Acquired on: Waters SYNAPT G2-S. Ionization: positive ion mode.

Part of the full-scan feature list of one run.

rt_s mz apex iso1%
920 281.1870 4.8e2 -
920 163.0758 4.4e2 -
920 181.1339 3.8e2 -
925 614.1762 5.9e2 -
925 468.3889 5.8e2 -
925 236.1642 4.3e2 -
925 380.2942 4.1e2 -
929 413.2645 8.3e2 -
929 146.9806 5.2e2 -
929 151.8623 4.8e2 -
933 489.0533 8.8e2 52
933 431.0853 8.3e2 -
933 252.1964 5.3e2 -
933 348.3242 5.2e2 -
933 220.1705 3.9e2 -
933 164.1064 3.4e2 -
937 400.9830 1.2e3 -
937 223.0640 1.0e3 -
937 792.7050 1.0e3 -
937 775.6211 9.8e2 -
937 802.6379 9.8e2 -
937 766.6877 8.7e2 -
937 818.7177 6.7e2 -
937 761.5994 6.4e2 -
937 475.0015 5.7e2 -
937 222.0849 4.9e2 -
937 445.0819 4.7e2 -
937 254.1395 4.1e2 -
937 283.2621 3.5e2 -
937 249.1987 2.7e2 -
942 324.9860 1.3e3 -
942 825.6954 1.1e3 70
942 780.7108 1.0e3 -
942 267.9979 1.0e3 -
942 754.6869 9.0e2 -
942 780.6979 9.0e2 72
942 807.7096 7.4e2 -
942 250.9411 7.1e2 -
942 819.7167 7.1e2 -
942 788.6226 7.0e2 -
